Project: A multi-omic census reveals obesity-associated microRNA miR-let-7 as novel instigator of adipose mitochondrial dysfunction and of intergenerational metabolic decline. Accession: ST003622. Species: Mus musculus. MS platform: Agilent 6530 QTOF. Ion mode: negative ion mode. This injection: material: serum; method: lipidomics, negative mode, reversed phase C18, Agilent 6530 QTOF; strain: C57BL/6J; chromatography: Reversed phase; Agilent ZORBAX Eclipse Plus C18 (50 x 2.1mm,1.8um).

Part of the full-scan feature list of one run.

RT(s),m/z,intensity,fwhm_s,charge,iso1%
192,1647.987,1.8e3,10,-,-
192,422.134,1.7e3,8,-,-
192,995.502,1.7e3,6,-,-
192,1194.964,1.4e3,5,-,-
192,625.236,1.3e3,7,-,-
192,585.217,1.2e3,6,-,-
192,643.443,1.2e3,4,-,-
192,378.240,1.1e3,3,-,-
192,146.971,1.1e3,7,-,-
192,623.376,2.6e3,6,-,-
192,780.541,2.6e3,5,1,51
192,454.119,2.3e3,5,-,-
192,503.216,2.0e3,7,-,-
192,309.181,1.8e3,3,-,-
192,401.135,1.7e3,17,-,-
192,1211.717,1.6e3,5,1,81
192,1275.961,1.4e3,4,1,86
192,721.460,1.4e3,7,1,68
192,1217.734,1.4e3,5,1,62
192,883.704,1.3e3,4,-,-
192,455.108,1.2e3,3,-,-
192,644.363,1.2e3,4,-,-
192,775.495,1.2e3,6,-,-
192,705.378,1.1e3,4,-,-
192,449.360,1.1e3,6,-,-
193,505.272,2.9e3,4,-,-
193,543.234,2.9e3,6,1,35
193,683.463,2.9e3,5,1,53
193,1135.731,2.6e3,5,1,71
193,601.457,2.2e3,5,-,-
193,557.270,1.8e3,7,1,49
193,670.486,1.7e3,4,-,-
193,424.269,1.6e3,7,-,-
193,1351.945,1.5e3,4,1,81
193,691.462,1.3e3,4,-,-
193,195.084,1.2e3,4,-,-
193,847.479,1.2e3,5,-,-
193,752.488,1.1e3,5,-,-
193,949.732,1.1e3,2,-,-
193,725.449,1.1e3,6,-,-
193,421.213,2.9e3,6,-,-
193,448.237,2.7e3,5,-,-
193,505.269,2.7e3,7,-,-
193,581.230,2.5e3,6,1,31
193,989.483,2.1e3,6,1,65
193,765.465,2.0e3,5,1,50
193,727.494,1.8e3,5,1,67
193,520.912,1.8e3,8,-,-
193,1193.962,1.4e3,4,-,-
193,587.256,1.3e3,6,-,-
193,656.884,1.2e3,7,-,-
193,983.006,1.1e3,31,-,-
193,335.033,1.1e3,13,-,-
194,792.860,1.6e3,6,-,-
194,384.937,1.3e3,5,-,-
194,345.262,1.2e3,6,-,-
194,803.469,1.2e3,6,1,59
194,610.264,3.3e3,8,-,-
194,513.248,1.5e3,9,-,-
194,463.227,1.4e3,6,-,-
194,692.267,1.3e3,9,-,-
194,642.465,1.2e3,7,-,-
194,639.270,1.1e3,6,-,-
195,767.250,2.1e3,9,1,39
195,513.241,1.7e3,6,-,-
195,469.253,1.6e3,4,-,-
195,419.243,2.9e3,12,-,-
195,394.265,1.5e3,8,-,-
195,449.363,1.2e3,8,-,-
195,595.246,1.2e3,9,-,-
196,647.418,1.8e3,7,1,50
196,255.362,1.7e3,10,-,-
196,773.266,1.5e3,10,-,-
196,715.470,1.5e3,6,1,52
196,849.252,1.3e3,10,-,-
196,806.557,1.1e3,5,1,58
196,239.096,1.8e3,3,-,-
196,791.495,1.2e3,6,1,65
196,619.423,1.2e3,4,-,-
197,634.470,1.8e3,7,1,47
197,223.140,1.5e3,16,-,-
198,254.222,2.0e3,24,-,-
198,422.141,1.6e3,8,-,-
198,335.037,1.2e3,14,-,-
198,225.011,1.5e3,4,-,-
198,423.148,1.4e3,8,-,-
199,437.269,1.9e3,4,1,34
199,374.998,1.3e3,2,-,-
200,113.073,2.8e3,13,-,-
200,101.005,2.0e3,24,-,-
200,241.218,3.1e3,37,-,-
200,544.385,2.0e3,5,1,37
200,283.034,1.6e3,8,-,-
201,495.367,2.6e3,5,1,32
201,790.564,2.4e3,5,-,-
201,280.237,1.8e3,22,-,-
201,731.473,1.7e3,4,1,56
201,203.031,1.1e3,7,-,-
202,456.995,1.5e3,23,-,-
202,607.422,3.0e3,5,1,41
202,642.438,1.9e3,6,1,50
202,747.468,1.6e3,9,-,-
202,672.451,1.5e3,8,1,46
202,433.254,1.4e3,8,-,-
202,138.023,1.2e3,21,-,-
202,983.017,1.2e3,7,-,-
202,300.008,1.1e3,2,-,-
203,499.178,2.1e3,4,-,-
203,539.001,1.2e3,6,-,-
203,352.243,1.1e3,2,-,-
203,499.173,2.6e3,24,1,37
204,333.278,1.9e3,6,-,-
204,234.977,1.3e3,62,-,-
204,671.449,2.1e3,6,-,-
205,592.443,1.8e3,12,-,-
205,374.994,1.6e3,48,-,-
206,225.008,1.7e3,15,-,-
206,171.100,1.3e3,23,-,-
206,138.020,1.1e3,4,-,-
206,686.465,2.8e3,5,-,-
206,638.440,2.5e3,7,1,53
206,471.274,1.8e3,4,-,-
206,155.002,1.6e3,42,-,-
206,158.938,1.3e3,13,-,-
206,614.443,1.2e3,10,-,-
207,130.945,1.8e3,61,-,-
207,233.030,1.6e3,19,-,-
207,471.268,1.4e3,3,1,46
207,309.276,1.3e3,12,-,-
207,455.013,1.2e3,34,-,-
207,390.278,1.1e3,3,-,-
207,203.029,1.1e3,10,-,-
207,401.136,1.1e3,7,-,-
208,283.037,1.6e3,5,-,-
208,240.979,1.2e3,8,-,-
209,113.074,2.7e3,7,-,-
209,217.122,1.8e3,10,-,-
209,423.144,1.4e3,4,-,-
210,538.998,1.3e3,16,-,-
210,664.455,1.3e3,8,-,-
210,253.032,1.1e3,10,-,-
210,422.144,1.3e3,6,-,-
211,1370.778,2.2e3,5,1,89
211,687.455,1.8e3,4,1,54
211,703.442,1.5e3,9,1,54
211,277.188,1.4e3,11,-,-
211,269.090,1.1e3,21,-,-
211,389.284,2.7e3,4,-,-
211,101.003,2.0e3,25,-,-
211,423.150,1.4e3,13,-,-
211,160.975,1.2e3,12,-,-
211,255.363,1.1e3,8,-,-
212,146.974,1.1e3,32,-,-
212,377.267,2.5e3,6,1,37
212,710.429,1.2e3,7,1,66
212,283.032,1.2e3,4,-,-
213,738.458,1.2e3,7,1,62
213,659.433,1.6e3,11,-,-
214,627.426,1.9e3,7,-,-
214,639.410,1.7e3,5,-,-
215,609.439,1.2e3,5,-,-
215,628.450,1.7e3,4,1,49
216,305.219,1.7e3,7,-,-
217,700.479,2.8e3,7,1,42
217,225.006,1.7e3,5,-,-
217,609.434,1.3e3,7,-,-
218,283.037,1.6e3,10,-,-
218,217.122,1.8e3,8,-,-
218,138.021,1.6e3,37,-,-
219,417.321,1.4e3,27,-,-
219,630.477,2.4e3,6,1,44
220,423.312,2.1e3,4,-,-
220,439.283,1.3e3,8,-,-
221,317.285,1.2e3,5,-,-
222,677.434,2.2e3,5,1,54
222,792.544,1.2e3,4,1,62
222,300.011,1.2e3,9,-,-
222,417.314,1.1e3,3,-,-
222,277.184,2.1e3,7,-,-
222,643.421,1.2e3,4,-,-
223,306.028,2.2e3,54,-,-
223,769.266,1.5e3,5,-,-
223,515.256,1.2e3,5,-,-
223,368.244,3.0e3,5,-,-
223,753.522,3.0e3,3,1,45
223,381.241,2.7e3,6,1,29
223,605.260,2.4e3,5,1,41
223,351.250,2.2e3,7,-,-
223,775.285,1.8e3,5,-,-
223,395.279,1.7e3,5,-,-
223,831.504,1.7e3,14,1,48
223,291.202,1.7e3,6,-,-
223,669.459,1.6e3,6,-,-
223,835.530,1.5e3,4,-,-
223,335.036,1.3e3,14,-,-
223,463.243,1.3e3,7,-,-
223,851.267,1.2e3,6,-,-
223,321.004,1.1e3,11,-,-
224,687.263,2.7e3,5,1,40
224,224.026,2.6e3,74,-,-
